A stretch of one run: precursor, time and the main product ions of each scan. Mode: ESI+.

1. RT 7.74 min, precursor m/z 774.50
```
    445.254 70
    574.293 65
    645.331 121
    646.332 61
    753.392 57
    754.426 43
    758.419 122
    759.413 70
    765.404 61
    766.408 45
    767.419 54
    768.855 677
    769.354 999
    769.861 357
    770.359 130
```

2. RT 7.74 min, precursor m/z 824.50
```
    796.492 263
    803.320 242
    804.466 253
    805.336 282
    806.481 305
    806.808 541
    807.320 469
    807.427 232
    807.828 270
    808.342 305
    808.486 999
    809.516 596
    809.808 399
    810.316 453
    811.464 277
    814.427 248
    816.459 408
    817.806 226
    818.296 239
    818.479 659
    819.476 566
    820.499 313
```

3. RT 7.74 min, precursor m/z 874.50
```
    274.092 70
    838.516 280
    839.525 123
    850.498 148
    850.876 189
    851.513 67
    852.505 156
    854.497 317
    855.513 92
    856.391 92
    860.491 999
    860.865 81
    861.368 208
    861.488 512
    862.500 220
    864.482 403
    865.369 75
    865.473 130
    866.459 117
    868.472 73
    868.862 182
    869.360 181
```

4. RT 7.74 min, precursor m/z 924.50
```
    675.821 164
    769.339 179
    902.497 284
    904.517 289
    904.956 144
    905.505 969
    906.492 999
    907.280 139
    907.558 406
    908.499 547
    909.510 224
    910.533 162
    912.529 189
    914.549 145
    915.445 150
    916.502 190
    918.518 225
    919.543 275
    920.524 169
    921.442 201
    921.578 191
    922.465 141
```

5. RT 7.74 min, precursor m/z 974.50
```
    949.572 369
    950.589 234
    951.575 210
    953.521 246
    953.864 202
    954.187 180
    954.533 161
    959.566 263
    960.575 162
    961.528 312
    963.545 156
    965.576 126
    966.550 234
    966.834 99
    967.195 218
    967.530 434
    967.850 225
    968.204 226
    968.512 201
    968.848 102
    971.559 999
    972.554 623
```

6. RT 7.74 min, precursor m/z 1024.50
```
    1003.541 52
    1005.548 55
    1020.514 999
    1021.518 603
    1022.524 174
```

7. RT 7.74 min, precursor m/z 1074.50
```
    741.285 57
    869.328 97
    1053.475 67
    1054.585 79
    1056.601 76
    1058.462 999
    1059.456 650
    1060.478 291
    1060.639 221
    1061.499 102
    1061.650 158
    1062.496 78
    1062.624 73
    1064.471 215
    1065.475 170
    1066.458 68
    1067.587 51
    1068.382 62
    1070.629 136
    1071.462 51
    1072.591 122
    1072.666 57
```

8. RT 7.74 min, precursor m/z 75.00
```
    53.000 113
    53.039 43
    54.036 44
    58.029 117
    59.049 999
    60.043 87
    60.078 74
    61.040 149
    65.036 96
    67.053 64
    69.041 159
    70.065 55
    72.079 86
```

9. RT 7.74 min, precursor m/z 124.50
```
    55.053 123
    57.069 95
    58.065 498
    59.049 274
    59.072 201
    65.037 262
    67.054 113
    70.063 125
    71.048 88
    72.080 72
    73.065 254
    77.037 160
    79.054 87
    81.071 127
    84.047 122
    91.053 96
    107.073 71
    108.082 83
    117.061 132
    118.085 999
    120.083 71
    121.027 284
```

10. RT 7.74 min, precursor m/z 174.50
```
    59.049 436
    65.040 304
    67.055 482
    69.070 352
    70.065 616
    77.040 367
    84.959 298
    91.055 478
    93.070 363
    103.045 370
    105.033 311
    105.071 353
    107.049 439
    120.081 385
    135.046 352
    139.074 391
    149.025 999
    157.097 388
    162.113 622
    163.040 308
    163.121 448
    171.145 360
```

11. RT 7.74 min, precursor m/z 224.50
```
    69.070 257
    91.054 198
    93.070 167
    100.076 374
    119.045 164
    121.027 187
    129.066 182
    149.023 911
    152.074 225
    155.073 223
    159.064 319
    161.096 163
    165.056 272
    177.058 187
    177.127 260
    188.075 277
    203.055 223
    205.162 999
    206.159 304
    216.160 522
    217.108 156
    220.182 357
```

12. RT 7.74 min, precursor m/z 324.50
```
    87.044 313
    89.058 417
    130.064 999
    133.086 584
    157.097 437
    163.094 373
    177.112 455
    195.123 439
    217.098 336
    241.093 343
    243.125 376
    281.100 488
    289.117 388
    291.686 317
    301.141 781
    303.144 670
    305.146 797
    311.199 931
    316.178 430
    317.114 724
    319.121 548
    322.202 357
```

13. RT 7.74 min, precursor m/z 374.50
```
    89.060 221
    131.074 170
    133.087 327
    149.023 822
    177.114 254
    195.119 227
    267.002 652
    268.999 201
    347.126 372
    355.073 999
    355.211 245
    356.074 403
    356.200 188
    357.068 285
    361.127 178
    363.148 227
    364.229 179
    365.163 338
    366.242 206
    371.103 521
    371.231 615
    372.108 209
```

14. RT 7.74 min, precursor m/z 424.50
```
    86.059 41
    89.058 246
    133.085 416
    175.097 51
    177.111 210
    221.135 83
    265.163 40
    327.201 49
    371.224 63
    401.247 42
    409.185 67
    415.252 999
    416.257 325
    417.259 55
    419.255 40
    419.758 59
```

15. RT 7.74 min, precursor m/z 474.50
```
    341.017 60
    429.087 50
    445.118 72
    451.211 56
    453.208 999
    454.213 271
    455.241 350
    456.242 95
    459.289 52
    462.286 54
    467.188 115
    469.200 54
    472.275 105
```

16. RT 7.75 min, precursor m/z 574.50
```
    133.087 257
    543.309 366
    550.779 203
    551.207 639
    553.221 304
    555.261 279
    556.338 195
    557.265 651
    558.254 331
    558.330 208
    559.795 235
    560.326 999
    561.327 490
    561.810 192
    562.292 300
    564.328 203
    565.282 579
    567.236 202
    569.240 290
    570.364 299
    571.262 701
    572.356 191
```

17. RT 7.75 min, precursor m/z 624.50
```
    120.081 93
    175.119 53
    284.087 89
    302.100 80
    403.162 106
    421.173 56
    431.157 107
    445.253 253
    446.258 73
    544.240 94
    562.254 66
    574.295 287
    575.297 105
    603.792 233
    604.292 999
    604.794 570
    605.299 198
    614.784 368
    615.283 289
    615.785 113
    616.284 59
    622.771 187
```

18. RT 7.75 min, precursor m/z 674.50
```
    274.103 131
    428.139 152
    445.254 423
    446.153 206
    446.258 104
    574.296 440
    575.209 147
    575.297 126
    593.217 152
    645.331 999
    646.337 405
    647.335 101
    649.370 107
    657.274 160
    659.275 91
    663.362 97
    666.388 176
    666.811 138
    667.320 103
    667.395 100
    668.370 96
    671.343 98
```

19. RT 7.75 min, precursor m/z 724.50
```
    685.426 306
    686.435 224
    701.296 558
    702.307 189
    703.296 215
    705.788 720
    706.287 661
    706.782 380
    707.287 216
    707.407 999
    708.406 494
    709.420 274
    710.409 309
    712.380 186
    713.768 367
    714.273 332
    714.771 172
    715.277 329
    716.775 219
    717.280 416
    721.381 334
    722.380 183
```

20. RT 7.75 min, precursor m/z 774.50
```
    274.101 41
    445.251 123
    460.165 42
    574.293 122
    632.210 41
    645.330 220
    646.330 96
    675.817 45
    753.437 55
    758.414 215
    759.411 123
    759.846 49
    760.349 45
    765.416 45
    768.850 999
    769.351 872
    769.852 829
    770.355 175
    770.855 61
```

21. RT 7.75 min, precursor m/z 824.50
```
    794.494 332
    796.504 467
    803.322 356
    805.450 335
    806.804 951
    807.308 656
    807.444 417
    807.819 447
    808.490 999
    809.499 837
    809.812 426
    810.308 528
    810.466 744
    810.817 411
    811.471 351
    816.465 456
    817.802 353
    818.301 450
    818.472 819
    819.479 442
    820.488 601
    821.353 338
```

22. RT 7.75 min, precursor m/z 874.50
```
    675.823 169
    769.859 111
    838.509 516
    839.510 280
    840.515 115
    851.366 113
    851.454 119
    852.517 273
    853.545 116
    854.503 450
    855.511 273
    856.441 135
    860.489 999
    861.376 170
    861.497 503
    862.489 207
    863.380 129
    863.498 126
    864.472 612
    865.469 323
    866.491 163
    874.490 143
```

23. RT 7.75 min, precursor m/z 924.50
```
    900.947 230
    901.353 199
    902.494 241
    904.490 224
    905.512 999
    906.469 628
    906.539 272
    907.400 190
    907.505 569
    908.501 631
    909.425 219
    909.510 296
    911.449 255
    912.516 249
    914.478 189
    917.507 190
    917.841 202
    918.504 196
    919.565 232
    920.472 250
    921.539 238
    922.512 197
```

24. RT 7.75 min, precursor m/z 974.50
```
    949.572 144
    950.597 271
    951.594 144
    953.859 224
    954.184 135
    954.534 160
    959.566 270
    960.565 156
    961.179 158
    961.517 252
    962.539 149
    965.582 220
    966.181 117
    966.546 184
    967.182 124
    967.528 237
    967.866 227
    968.203 115
    968.524 165
    968.839 112
    971.563 999
    972.569 615
```

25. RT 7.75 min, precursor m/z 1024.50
```
    1003.530 48
    1005.551 48
    1020.510 999
    1021.513 609
    1022.515 197
```

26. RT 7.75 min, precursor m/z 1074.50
```
    740.295 77
    870.331 80
    1017.096 74
    1033.516 66
    1050.629 67
    1054.623 84
    1056.627 80
    1057.505 100
    1058.466 999
    1058.653 113
    1059.471 664
    1060.473 228
    1060.654 245
    1061.658 161
    1062.630 109
    1064.467 178
    1064.605 63
    1065.503 148
    1066.511 64
    1067.486 76
    1070.613 152
    1072.608 157
```

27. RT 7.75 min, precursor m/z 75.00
```
    53.003 88
    55.055 74
    59.051 999
    60.047 59
    61.036 144
    69.045 217
    70.064 139
    71.049 69
    72.081 84
```

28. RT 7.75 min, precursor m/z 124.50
```
    55.055 132
    58.066 524
    59.050 353
    59.073 176
    65.039 251
    67.052 98
    69.071 102
    70.066 195
    72.080 154
    73.066 379
    77.040 111
    79.055 105
    91.055 169
    93.068 99
    100.075 111
    105.071 101
    107.082 179
    108.083 123
    109.012 95
    118.087 999
    121.027 178
    122.099 104
```

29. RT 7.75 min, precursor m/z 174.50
```
    70.063 211
    73.064 320
    84.080 223
    84.958 229
    93.068 233
    105.032 248
    105.069 238
    117.058 240
    123.116 218
    133.099 285
    135.044 363
    135.102 275
    139.075 297
    146.062 243
    149.024 742
    150.027 283
    157.097 309
    162.113 999
    163.037 317
    163.124 270
    164.080 218
    170.098 321
```

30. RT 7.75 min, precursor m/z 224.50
```
    57.070 221
    91.054 239
    93.069 217
    100.076 552
    129.067 265
    145.100 248
    149.023 947
    152.071 186
    159.064 328
    160.078 298
    161.100 243
    165.054 260
    177.126 269
    181.087 230
    188.069 291
    201.124 195
    203.142 205
    205.159 999
    216.162 454
    217.108 232
    219.174 243
    220.181 351
```

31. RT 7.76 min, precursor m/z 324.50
```
    89.059 344
    130.065 999
    131.076 296
    133.088 350
    177.114 253
    187.099 345
    199.163 301
    243.110 253
    277.136 300
    283.176 311
    289.121 305
    301.135 721
    303.077 439
    303.125 440
    304.133 489
    305.133 275
    305.164 275
    311.168 257
    311.214 258
    316.177 269
    317.116 340
    319.139 661
```

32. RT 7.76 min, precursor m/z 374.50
```
    73.045 202
    86.060 181
    89.059 145
    133.084 252
    147.065 247
    149.024 730
    167.032 192
    199.926 245
    267.001 578
    268.992 207
    283.169 141
    347.124 178
    347.211 313
    355.072 999
    356.070 270
    357.072 234
    362.239 224
    363.147 368
    365.155 294
    371.104 448
    371.229 599
    372.230 206
```

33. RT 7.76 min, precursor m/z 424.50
```
    89.058 198
    133.085 366
    175.094 44
    177.111 206
    221.136 56
    265.162 53
    409.180 75
    415.253 999
    416.257 383
    417.257 102
    419.755 79
    420.257 67
    421.181 41
```

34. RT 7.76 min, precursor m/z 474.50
```
    86.059 42
    133.084 50
    341.017 66
    445.121 43
    451.209 62
    453.209 999
    454.214 205
    455.241 281
    456.250 56
    459.283 57
    462.287 62
    467.186 130
    469.203 54
    472.273 79
```

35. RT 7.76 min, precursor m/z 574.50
```
    543.302 358
    550.306 198
    551.212 590
    551.310 172
    552.211 221
    553.233 230
    555.254 313
    557.262 430
    558.252 408
    559.258 227
    559.788 612
    560.321 999
    560.789 248
    561.324 217
    562.322 201
    564.333 242
    565.278 377
    569.245 224
    569.799 180
    570.364 182
    571.266 564
    572.347 286
```

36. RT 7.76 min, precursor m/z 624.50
```
    120.081 116
    284.088 124
    302.100 114
    403.161 155
    421.173 82
    431.156 151
    445.252 346
    446.256 98
    544.241 148
    562.252 105
    574.294 427
    575.297 154
    603.791 545
    604.291 999
    604.794 388
    605.299 157
    610.333 66
    614.783 590
    615.283 455
    615.785 194
    616.285 104
    622.770 285
```

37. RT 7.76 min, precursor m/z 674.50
```
    274.103 131
    410.130 93
    428.140 173
    445.251 475
    446.151 218
    574.294 487
    575.204 119
    575.294 139
    593.218 132
    645.329 999
    646.334 369
    649.359 176
    651.276 140
    651.774 106
    652.298 124
    657.269 154
    661.285 109
    663.337 121
    666.388 183
    666.812 119
    667.356 184
    671.309 181
```

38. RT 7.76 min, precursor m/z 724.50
```
    685.426 449
    686.428 222
    701.300 753
    702.313 270
    703.289 355
    705.426 210
    705.787 947
    706.286 783
    706.790 409
    707.296 193
    707.415 999
    708.409 501
    709.410 407
    710.390 428
    711.409 210
    713.771 518
    714.274 385
    714.782 205
    715.283 345
    716.779 245
    717.283 517
    721.393 409
```

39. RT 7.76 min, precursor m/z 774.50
```
    445.252 121
    460.168 58
    574.295 132
    645.331 236
    646.329 97
    675.818 52
    676.318 43
    753.412 60
    758.421 199
    759.416 99
    759.848 63
    760.341 67
    765.409 55
    767.410 61
    768.851 999
    769.353 867
    769.858 977
    770.362 513
    770.849 69
```

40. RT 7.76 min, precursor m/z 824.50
```
    796.517 300
    801.328 280
    801.822 352
    802.340 322
    804.485 306
    806.810 999
    807.316 836
    807.819 552
    808.327 559
    808.496 866
    809.506 486
    809.814 745
    810.321 391
    810.493 387
    810.816 329
    816.474 361
    817.812 456
    818.308 383
    818.476 879
    819.302 283
    819.486 467
    820.472 631
```

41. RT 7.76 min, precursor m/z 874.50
```
    675.819 115
    676.319 114
    838.513 494
    839.523 217
    850.477 167
    851.466 125
    852.517 283
    853.487 228
    854.496 515
    855.501 274
    855.750 135
    860.483 999
    861.481 528
    862.498 265
    863.496 139
    864.467 593
    865.482 266
    866.454 204
    867.456 136
    868.507 175
    869.355 100
    874.498 183
```

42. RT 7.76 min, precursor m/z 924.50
```
    768.851 162
    902.512 187
    903.487 202
    904.941 181
    905.424 223
    905.488 493
    905.559 177
    906.272 171
    906.480 999
    907.252 161
    907.451 401
    907.561 171
    908.487 600
    909.481 270
    909.541 177
    910.482 271
    911.477 229
    916.473 166
    917.508 188
    918.516 345
    922.004 172
    922.472 323
```

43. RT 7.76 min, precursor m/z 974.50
```
    768.854 150
    949.572 349
    950.587 193
    951.563 167
    953.517 228
    953.854 187
    954.186 281
    954.534 168
    959.540 374
    960.547 229
    961.524 393
    962.539 263
    965.574 257
    966.518 203
    966.589 157
    967.195 330
    967.523 406
    967.851 207
    968.190 253
    968.511 199
    971.554 999
    972.566 674
```

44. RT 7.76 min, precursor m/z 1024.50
```
    1003.547 57
    1005.544 65
    1020.517 999
    1021.520 571
    1022.526 202
```

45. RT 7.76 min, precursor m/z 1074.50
```
    740.290 101
    1052.504 67
    1053.384 67
    1054.599 102
    1055.512 93
    1055.611 88
    1056.606 73
    1057.604 77
    1058.474 999
    1059.483 480
    1060.491 313
    1060.641 194
    1061.471 164
    1061.650 170
    1062.630 76
    1064.479 135
    1065.495 135
    1066.481 67
    1070.609 168
    1070.895 80
    1071.603 67
    1072.636 168
```

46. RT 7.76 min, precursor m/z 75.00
```
    53.003 73
    53.038 49
    55.055 57
    58.067 110
    59.051 999
    60.051 152
    60.084 48
    61.041 105
    69.045 231
    70.065 141
    72.081 102
    73.063 49
```

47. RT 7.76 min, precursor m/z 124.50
```
    55.055 120
    58.066 560
    59.049 425
    59.074 193
    65.040 288
    67.054 100
    69.068 92
    70.066 165
    72.081 180
    73.064 271
    77.039 116
    79.056 159
    83.051 128
    84.959 99
    91.053 113
    107.075 101
    108.080 130
    114.092 99
    118.087 999
    119.088 99
    121.031 174
    122.094 139
```

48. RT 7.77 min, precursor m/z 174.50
```
    59.049 257
    67.054 314
    70.064 281
    73.065 585
    77.039 251
    79.054 254
    81.068 301
    84.958 302
    93.066 309
    95.084 340
    103.041 276
    107.083 324
    133.063 256
    133.100 265
    135.045 380
    139.075 296
    147.056 312
    149.022 999
    157.092 452
    162.113 833
    163.122 390
    170.094 317
```

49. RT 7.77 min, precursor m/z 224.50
```
    69.070 121
    93.071 122
    100.077 187
    129.065 184
    133.099 127
    145.102 145
    149.024 506
    152.073 130
    159.068 226
    165.058 155
    177.055 115
    177.128 146
    181.088 121
    203.058 196
    203.150 117
    205.160 999
    206.163 158
    207.172 112
    216.160 177
    217.165 121
    219.178 196
    220.186 359
```

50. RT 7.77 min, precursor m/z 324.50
```
    89.059 399
    129.064 284
    130.065 999
    133.086 664
    173.078 345
    179.111 360
    197.929 391
    231.111 335
    263.145 394
    283.177 535
    289.115 588
    291.689 273
    297.152 358
    301.142 553
    303.073 518
    303.144 556
    304.130 327
    305.142 896
    311.198 561
    315.199 562
    317.111 321
    319.119 484
```

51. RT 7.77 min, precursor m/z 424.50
```
    86.059 52
    89.058 233
    133.085 340
    175.099 41
    177.111 193
    221.138 68
    327.201 59
    371.227 44
    409.184 72
    411.238 40
    415.254 999
    416.258 262
    417.259 63
    419.757 98
```

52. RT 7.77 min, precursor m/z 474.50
```
    86.059 42
    89.059 59
    133.086 119
    177.113 62
    341.018 93
    429.090 41
    445.118 82
    453.209 999
    454.215 268
    455.239 346
    456.245 118
    457.252 45
    459.279 312
    460.273 150
    462.288 67
    467.191 151
    469.200 49
    472.275 100
```

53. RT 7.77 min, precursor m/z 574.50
```
    543.303 446
    550.767 320
    551.211 719
    552.212 183
    553.225 207
    555.251 418
    557.259 836
    558.255 402
    559.786 729
    560.312 999
    560.797 379
    561.319 361
    562.322 266
    564.318 204
    565.284 537
    566.320 210
    567.227 189
    569.232 261
    570.365 358
    571.258 711
    571.356 251
    572.337 186
```

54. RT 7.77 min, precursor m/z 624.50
```
    120.079 217
    175.118 145
    284.087 196
    302.099 181
    403.163 250
    431.156 252
    445.251 675
    446.253 213
    544.241 259
    562.253 165
    574.294 728
    575.298 285
    603.791 999
    604.293 856
    604.797 572
    605.300 290
    605.789 131
    614.784 915
    615.285 703
    615.786 331
    616.286 163
    622.770 565
```

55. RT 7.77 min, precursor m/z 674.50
```
    175.118 97
    274.102 118
    428.141 150
    445.250 428
    446.151 196
    446.255 109
    574.293 450
    575.204 122
    575.293 143
    593.218 134
    645.331 999
    646.332 393
    649.362 97
    651.278 258
    651.784 180
    652.281 135
    652.752 101
    657.269 97
    662.277 114
    666.369 192
    666.814 126
    671.336 114
```

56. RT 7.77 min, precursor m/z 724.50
```
    685.428 322
    701.301 537
    702.318 160
    703.305 314
    705.793 999
    706.293 836
    706.789 416
    707.299 225
    707.416 885
    708.409 345
    709.299 175
    709.420 292
    710.409 362
    711.409 200
    713.780 455
    714.276 367
    714.772 240
    715.279 214
    715.386 176
    716.777 299
    717.290 484
    721.421 289
```

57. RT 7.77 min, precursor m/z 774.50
```
    445.251 138
    460.166 45
    574.290 102
    645.331 213
    646.330 103
    675.818 48
    753.418 92
    758.419 198
    759.417 100
    761.308 69
    765.360 68
    766.387 56
    767.413 56
    768.852 999
    769.354 836
    769.856 467
    770.361 218
    770.849 76
```

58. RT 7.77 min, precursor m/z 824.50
```
    796.487 806
    797.503 326
    801.818 316
    803.313 383
    806.808 822
    807.302 819
    807.821 529
    808.313 318
    808.501 936
    809.318 295
    809.493 773
    809.812 385
    810.314 497
    810.451 323
    816.457 385
    817.795 348
    818.313 287
    818.480 999
    819.483 805
    820.499 376
    821.309 315
    822.389 360
```

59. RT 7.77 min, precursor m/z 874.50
```
    838.512 381
    839.499 129
    852.509 276
    853.436 118
    853.517 151
    854.507 436
    855.478 94
    855.527 118
    857.397 109
    859.311 100
    860.483 999
    861.378 256
    861.490 594
    862.489 210
    862.540 134
    863.389 146
    863.507 137
    864.468 653
    865.469 259
    867.442 95
    869.367 110
    874.493 224
```

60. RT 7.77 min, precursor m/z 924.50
```
    675.815 287
    676.312 264
    769.351 281
    780.348 325
    901.452 439
    902.494 385
    904.509 269
    905.495 999
    906.487 565
    906.541 435
    907.544 792
    908.234 331
    908.403 289
    908.507 989
    909.489 450
    910.470 531
    914.480 271
    918.466 307
    919.365 307
    919.548 469
    920.494 307
    921.316 343
```

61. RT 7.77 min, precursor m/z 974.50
```
    949.577 243
    950.570 320
    951.586 215
    953.520 133
    953.847 299
    954.177 152
    954.530 144
    959.549 376
    960.561 128
    961.518 236
    962.524 232
    963.598 110
    965.575 281
    966.583 174
    966.837 105
    967.183 361
    967.522 336
    967.854 213
    968.194 191
    969.177 117
    971.558 999
    972.555 629
```

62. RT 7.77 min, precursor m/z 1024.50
```
    1003.537 79
    1004.545 47
    1005.549 92
    1020.516 999
    1021.520 599
    1022.522 207
```

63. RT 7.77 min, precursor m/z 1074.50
```
    740.295 167
    869.307 109
    1042.613 109
    1050.512 120
    1051.914 120
    1054.600 160
    1056.618 271
    1057.995 106
    1058.472 999
    1058.624 125
    1059.456 804
    1059.634 130
    1060.498 463
    1060.626 482
    1061.066 90
    1061.486 125
    1061.640 210
    1062.635 90
    1064.497 312
    1065.504 145
    1070.628 257
    1072.588 151
```

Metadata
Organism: Homo sapiens
Mass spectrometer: TripleTOF 5600+
Study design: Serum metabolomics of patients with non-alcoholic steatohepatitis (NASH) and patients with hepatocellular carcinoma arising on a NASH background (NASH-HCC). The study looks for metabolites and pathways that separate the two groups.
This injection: material: serum; clinical group: NASH with hepatocellular carcinoma; method: SWATH positive mode
Study: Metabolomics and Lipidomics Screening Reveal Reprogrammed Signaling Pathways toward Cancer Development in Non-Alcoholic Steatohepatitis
